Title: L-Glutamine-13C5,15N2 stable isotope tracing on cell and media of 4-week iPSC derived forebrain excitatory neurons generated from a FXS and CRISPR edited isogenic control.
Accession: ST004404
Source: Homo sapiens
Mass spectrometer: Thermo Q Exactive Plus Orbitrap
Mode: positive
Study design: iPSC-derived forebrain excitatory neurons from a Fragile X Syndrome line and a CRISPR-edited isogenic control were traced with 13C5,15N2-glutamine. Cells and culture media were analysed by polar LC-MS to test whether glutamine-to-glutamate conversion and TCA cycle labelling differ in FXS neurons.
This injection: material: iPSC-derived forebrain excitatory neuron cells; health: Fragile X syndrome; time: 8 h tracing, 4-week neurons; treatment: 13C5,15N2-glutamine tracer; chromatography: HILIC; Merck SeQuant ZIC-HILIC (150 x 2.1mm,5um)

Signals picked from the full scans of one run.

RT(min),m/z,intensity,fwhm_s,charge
8.12,136.048,6.9e5,6,-
8.12,112.071,5.2e5,16,-
8.12,151.078,5.0e5,13,-
8.12,345.114,4.8e5,16,-
8.12,85.042,4.1e5,17,-
8.12,363.122,4.1e5,10,-
8.12,90.063,4.0e5,13,-
8.12,134.064,3.0e5,17,-
8.12,380.092,2.6e5,7,-
8.12,365.076,2.2e5,18,-
8.14,87.092,7.9e5,47,-
8.14,375.195,6.0e5,14,-
8.14,133.054,4.2e5,17,-
8.14,150.074,4.1e5,18,-
8.14,75.058,4.1e5,10,-
8.14,171.076,3.9e5,14,-
8.14,392.186,3.8e5,18,-
8.16,250.092,8.3e5,16,-
8.16,111.044,5.6e5,17,-
8.16,482.216,4.7e5,16,-
8.16,106.075,3.5e5,17,-
8.16,86.052,3.3e5,11,-
8.16,87.049,3.2e5,17,-
8.19,82.052,8.5e5,14,-
8.19,151.084,7.0e5,14,-
8.19,118.053,7.0e5,14,-
8.19,162.080,6.2e5,11,-
8.19,152.087,4.9e5,16,-
8.19,109.094,4.8e5,7,-
8.19,149.077,4.6e5,13,-
8.19,132.050,4.6e5,13,-
8.19,307.167,4.0e5,10,-
8.19,83.050,3.4e5,6,-
8.19,340.111,3.2e5,33,-
8.19,498.194,2.6e5,14,-
8.19,351.130,2.2e5,14,-
8.19,99.092,1.8e5,10,-
8.21,150.087,5.1e5,17,-
8.21,111.057,4.8e5,23,-
8.21,154.111,4.5e5,14,-
8.21,217.083,3.6e5,26,-
8.21,194.041,2.2e5,10,-
8.21,365.175,2.2e5,10,-
8.21,81.034,1.9e5,8,-
8.24,91.071,8.8e5,17,-
8.24,129.068,7.6e5,13,-
8.24,106.082,3.3e5,16,-
8.24,282.118,2.6e5,7,-
8.24,217.115,2.1e5,11,-
8.26,75.058,2.7e5,7,-
8.28,351.118,8.2e5,20,-
8.28,96.081,7.9e5,14,-
8.28,526.180,3.6e5,10,-
8.28,167.082,2.8e5,214,-
8.28,232.065,2.6e5,7,-
8.28,540.167,2.3e5,10,-
8.28,178.074,1.7e5,7,-
8.31,381.079,8.9e5,32,1
8.31,576.193,8.1e5,14,-
8.31,132.115,4.2e5,19,-
8.31,131.113,4.0e5,10,-
8.31,329.148,2.8e5,17,-
8.31,701.242,1.8e5,6,-
8.33,373.113,4.2e5,17,-
8.33,178.123,3.9e5,33,-
8.33,110.060,3.7e5,19,-
8.33,352.226,1.5e5,6,-
8.33,129.055,1.4e5,26,-
8.33,342.206,1.2e5,7,-
8.35,131.124,3.5e5,10,-
8.35,277.150,3.4e5,14,-
8.35,214.025,2.5e5,16,-
8.35,409.139,2.3e5,11,-
8.35,209.095,1.9e5,13,-
8.35,147.079,1.7e5,30,-
8.35,168.077,1.4e5,29,-
8.35,586.214,8.5e4,26,-
8.38,75.058,2.0e5,36,-
8.38,165.051,1.8e5,10,-
8.38,119.090,1.1e5,113,-
8.38,216.049,1.0e5,6,-
8.38,105.063,9.7e4,14,-
8.38,280.119,9.5e4,23,-
8.38,167.154,8.4e4,29,-
8.38,275.103,8.0e4,26,-
8.40,144.982,5.7e5,27,-
8.40,128.954,2.2e5,7,-
8.40,138.055,1.0e5,22,-
8.40,259.190,6.9e4,52,-
8.43,194.033,1.8e5,29,-
8.43,289.079,1.5e5,13,-
8.43,118.065,1.2e5,20,-
8.43,209.033,1.1e5,38,-
8.45,200.041,2.4e5,13,-
8.45,87.045,1.4e5,14,-
8.45,282.064,7.0e4,12,-
8.45,100.040,6.4e4,13,-
8.47,124.041,1.5e5,17,-
8.47,110.067,9.8e4,14,-
8.47,325.076,9.1e4,13,-
8.47,79.022,8.5e4,55,-
8.47,285.124,5.5e4,9,-
8.50,203.114,5.5e5,12,-
8.50,156.070,5.5e5,7,-
8.50,91.030,1.5e5,30,-
8.50,303.081,1.3e5,16,-
8.50,156.062,1.1e5,13,-
8.50,430.106,9.1e4,7,-
8.50,228.171,7.7e4,9,-
8.50,105.074,6.8e4,9,-
8.50,172.112,6.6e4,10,-
8.50,186.149,5.9e4,13,-
8.50,225.033,5.8e4,6,-
8.52,165.988,1.2e5,13,-
8.52,281.099,1.2e5,14,-
8.52,110.075,1.1e5,13,-
8.52,245.101,1.0e5,30,-
8.52,219.134,8.2e4,17,-
8.52,169.046,7.1e4,16,-
8.52,162.092,5.4e4,12,-
8.52,155.107,5.1e4,59,-
8.52,286.310,4.5e4,22,-
8.55,76.040,7.9e5,14,-
8.55,249.144,5.2e5,12,1
8.55,233.062,3.8e5,13,-
8.55,255.044,3.6e5,13,-
8.55,277.038,3.0e5,16,-
8.55,266.123,2.7e5,10,-
8.55,445.165,2.1e5,26,-
8.55,382.068,2.0e5,13,-
8.55,148.060,1.8e5,10,-
8.55,203.052,1.8e5,16,-
8.55,110.068,1.7e5,12,-
8.55,132.066,1.5e5,13,-
8.55,338.104,1.5e5,10,-
8.55,377.185,1.4e5,19,-
8.55,269.022,1.4e5,6,-
8.55,244.078,1.3e5,14,-
8.55,300.119,1.1e5,10,-
8.55,299.036,1.0e5,13,-
8.55,193.095,9.4e4,13,-
8.55,158.084,9.2e4,14,-
8.55,317.039,8.0e4,10,-
8.55,215.139,7.9e4,9,-
8.55,235.059,7.3e4,10,-
8.55,360.086,6.3e4,7,-
8.55,233.149,5.9e4,14,-
8.55,276.144,4.4e4,9,-
8.57,88.040,7.2e5,12,-
8.57,153.077,5.6e5,10,-
8.57,115.088,3.3e5,13,-
8.57,236.073,2.6e5,36,-
8.57,367.164,2.4e5,16,-
8.57,231.134,1.9e5,13,-
8.57,213.123,1.7e5,19,-
8.57,271.126,1.5e5,12,-
8.57,290.066,1.4e5,10,-
8.57,110.076,1.3e5,9,-
8.57,274.088,1.3e5,13,-
8.57,210.072,1.2e5,20,-
8.57,329.149,1.2e5,7,-
8.57,275.160,1.1e5,27,-
8.57,270.148,7.8e4,14,-
8.57,184.027,7.6e4,7,-
8.57,405.200,7.2e4,32,-
8.57,161.093,7.2e4,74,-
8.57,81.034,6.2e4,9,-
8.57,96.064,5.7e4,14,-
8.57,492.130,5.1e4,14,-
8.57,174.087,5.0e4,7,-
8.59,455.185,2.7e5,14,-
8.59,214.067,1.7e5,14,-
8.59,271.021,1.6e5,12,-
8.59,110.068,1.3e5,9,-
8.59,212.005,1.1e5,9,-
8.59,404.063,9.2e4,12,-
8.59,171.088,8.8e4,20,-
8.59,257.041,6.1e4,9,-
8.59,112.059,5.7e4,27,-
8.59,313.176,4.9e4,22,-
8.62,180.062,2.5e5,19,-
8.62,129.068,1.8e5,26,-
8.62,175.108,1.6e5,10,-
8.62,600.283,1.1e5,27,-
8.62,180.087,6.6e4,9,-
8.62,261.121,5.4e4,6,-
8.62,140.043,5.2e4,7,-
8.64,146.980,3.6e5,45,-
8.64,247.140,1.4e5,13,-
8.64,305.145,1.4e5,14,-
8.64,294.155,1.1e5,25,-
8.64,398.045,6.4e4,9,-
8.64,135.092,5.1e4,14,-
8.64,154.123,4.9e4,65,-
8.67,260.073,6.4e5,16,1
8.67,262.051,9.6e4,13,-
8.67,170.081,7.8e4,61,-
8.67,134.081,4.7e4,20,-
8.67,105.069,4.6e4,29,-
8.69,139.018,4.6e5,30,-
8.69,206.055,2.8e5,13,-
8.69,238.092,2.1e5,13,-
8.69,214.144,1.1e5,107,-
8.69,282.056,9.0e4,14,-
8.69,148.133,7.0e4,9,-
8.69,214.059,6.2e4,9,-
8.69,105.063,5.4e4,30,-
8.69,367.121,5.3e4,12,-
8.71,198.085,3.8e5,12,-
8.71,176.103,3.1e5,13,-
8.71,422.127,1.6e5,10,-
8.71,168.012,6.4e4,7,-
8.71,281.164,4.8e4,15,-
8.74,159.076,3.3e5,12,-
8.74,471.219,2.3e5,13,-
8.74,202.071,1.5e5,13,-
8.74,493.200,1.4e5,12,-
8.74,189.994,8.6e4,9,-
8.74,182.022,7.9e4,7,-
8.74,183.078,6.8e4,16,-
8.74,259.140,6.6e4,12,-
8.74,209.038,6.1e4,10,-
8.74,178.009,5.5e4,10,-
8.74,211.108,5.1e4,6,-
8.74,164.092,4.7e4,25,-
8.74,81.070,4.5e4,33,-
8.74,134.045,4.3e4,7,-
8.76,170.129,6.9e4,32,-
8.76,138.058,6.9e4,7,-
8.76,87.056,3.9e4,9,-
8.79,132.056,5.7e4,49,-
8.79,126.128,5.3e4,67,-
8.79,127.059,4.0e4,12,-
8.81,375.143,9.3e4,10,-
8.81,205.086,6.8e4,19,-
8.84,144.982,6.2e5,6,-
8.84,88.113,2.5e5,44,-
8.84,165.051,7.5e4,30,-
8.84,271.127,6.0e4,12,-
8.84,134.060,4.3e4,12,-
8.84,290.269,4.3e4,17,-
8.84,263.146,3.9e4,15,-
8.86,152.107,5.7e4,49,-
8.86,207.107,5.0e4,57,-
8.86,122.060,4.2e4,31,-
8.88,108.045,6.3e4,58,-
8.88,219.073,4.2e4,16,-
8.88,135.117,4.0e4,16,-
8.88,241.180,3.7e4,17,-
8.88,215.103,3.4e4,10,-
8.91,164.029,4.6e4,13,-
8.91,150.091,4.5e4,13,-
8.91,78.956,4.2e4,16,-
8.91,165.001,4.1e4,10,-
8.91,185.184,3.8e4,10,-
8.91,110.097,3.7e4,15,-
8.93,387.087,8.5e4,20,-
8.93,123.067,5.8e4,36,-
8.96,289.144,1.5e5,12,-
8.96,82.014,6.3e4,33,-
8.96,475.099,5.9e4,10,-
8.96,267.045,5.5e4,22,-
8.96,226.936,4.1e4,16,-
8.96,184.097,3.6e4,20,-
8.98,283.130,2.2e5,12,-
8.98,305.112,7.6e4,6,-
8.98,311.126,5.8e4,7,-
8.98,389.345,3.7e4,15,-
9.00,277.151,7.1e5,13,1
9.00,298.053,1.4e5,16,-
9.00,202.922,5.8e4,23,-
9.00,398.232,4.8e4,17,-
9.00,234.918,4.7e4,17,-
9.00,151.035,4.3e4,17,-
9.03,172.072,2.7e5,13,-
9.03,147.078,1.3e5,96,-
9.03,218.039,5.8e4,25,-
9.03,81.034,5.7e4,15,-
9.03,113.060,5.5e4,38,-
9.03,198.128,5.2e4,33,-
9.03,164.107,4.9e4,20,-
9.03,200.165,4.6e4,15,-
9.03,192.102,3.8e4,15,-
9.03,280.162,3.7e4,16,-
9.05,240.180,3.5e4,22,-
9.10,235.996,2.9e5,20,-
9.10,94.046,7.1e4,48,-
9.10,320.034,5.2e4,15,-
9.10,167.090,4.3e4,25,-
9.10,160.116,4.2e4,12,-
9.10,150.075,4.2e4,15,-
9.10,114.105,4.2e4,13,-
9.10,159.100,3.6e4,13,-
9.10,140.021,3.4e4,20,-
9.13,257.978,1.2e5,17,-
9.15,192.033,7.1e5,20,1
9.15,146.027,2.8e5,25,-
9.15,388.181,1.5e5,33,-
9.15,360.150,1.1e5,32,-
9.15,161.096,7.7e4,61,-
9.15,296.055,6.6e4,15,-
9.15,277.010,6.3e4,19,-
9.15,439.975,5.0e4,6,-
9.15,221.074,3.3e4,25,-
9.15,286.238,3.2e4,9,-
9.17,206.067,5.2e4,35,-
9.17,136.950,5.1e4,22,-
9.17,586.214,4.9e4,19,-
9.17,318.037,4.8e4,7,-
9.17,251.970,4.8e4,12,-
9.17,275.976,4.8e4,16,-
9.17,232.118,4.7e4,13,-
9.17,172.112,3.7e4,23,-
9.20,311.958,5.0e4,23,-
9.20,105.074,4.9e4,12,-
9.20,382.083,4.8e4,20,-
9.20,232.170,4.8e4,20,-
9.20,331.003,4.8e4,19,-
9.22,168.069,8.0e4,46,-
9.22,100.022,5.2e4,13,-
9.22,317.144,5.2e4,10,-
9.22,400.244,5.1e4,33,-
9.22,288.979,4.7e4,13,-
9.25,125.108,7.8e5,33,-
9.25,278.987,1.5e5,9,-
9.25,326.009,1.5e5,13,-
9.25,285.021,1.4e5,12,-
9.25,289.976,7.5e4,26,-
9.25,75.064,7.3e4,42,-
9.25,129.074,6.8e4,100,-
9.25,286.991,6.7e4,12,-
9.25,121.065,5.7e4,19,-
9.25,147.085,5.7e4,23,-
9.25,322.951,5.0e4,7,-
9.25,186.149,4.6e4,25,-
9.25,238.180,4.2e4,9,-
9.27,96.081,7.6e5,62,-
9.27,284.995,6.4e5,12,-
9.27,249.045,2.8e5,10,-
9.27,304.027,2.0e5,12,-
9.27,280.169,8.6e4,51,-
9.27,320.005,8.2e4,12,-
9.27,324.975,7.8e4,13,-
9.27,367.164,7.0e4,17,-
9.27,151.984,6.7e4,12,-
9.27,341.986,6.2e4,9,-
9.27,143.118,6.1e4,55,-
9.27,328.296,5.9e4,26,-
9.27,302.196,5.3e4,55,-
9.27,177.102,5.2e4,16,-
9.27,200.165,4.5e4,13,-
9.27,365.207,4.4e4,12,-
9.27,147.055,4.1e4,17,-
9.27,136.112,3.5e4,12,-
9.30,215.114,4.6e5,13,-
9.30,300.969,9.3e4,13,-
9.30,475.098,8.6e4,7,-
9.30,271.027,5.6e4,10,-
9.30,185.129,5.4e4,33,-
9.30,191.180,5.0e4,61,-
9.30,112.059,4.2e4,16,-
9.32,306.977,2.3e5,16,-
9.32,271.143,8.5e4,30,-
9.32,128.144,7.0e4,56,-
9.32,205.086,5.0e4,16,-
9.32,165.139,4.8e4,10,-
9.32,290.269,4.6e4,25,-
9.32,187.144,4.6e4,41,-
9.34,211.105,2.5e5,12,-
9.34,445.165,6.9e4,29,-
9.34,172.112,5.1e4,10,-
9.37,347.121,5.4e5,12,1
9.37,353.192,1.4e5,36,-
9.37,262.049,6.9e4,12,-
9.37,281.164,6.6e4,42,-
9.37,142.026,5.7e4,17,-
9.37,173.092,4.9e4,35,-
9.39,353.129,2.9e5,10,-
9.39,403.084,2.8e5,25,-
9.39,273.144,1.4e5,12,-
9.39,122.060,5.1e4,17,-
9.39,520.253,5.1e4,7,-
9.39,203.184,4.4e4,12,-
9.39,326.280,4.1e4,9,-
9.42,542.235,1.3e5,12,-
9.42,375.111,7.3e4,7,-
9.42,417.376,7.0e4,62,-
9.42,212.085,5.2e4,12,-
9.42,75.094,4.8e4,14,-
9.42,192.102,4.4e4,29,-
9.44,96.081,8.4e5,10,-
9.44,164.092,6.4e4,12,-
9.44,114.105,5.0e4,14,-
9.46,178.086,7.9e4,62,-
9.46,127.050,5.2e4,51,-
9.46,225.123,4.6e4,30,-
9.46,112.040,4.2e4,10,-
9.49,87.092,8.4e5,61,-
9.49,239.014,6.5e4,13,-
9.49,129.139,5.4e4,17,-
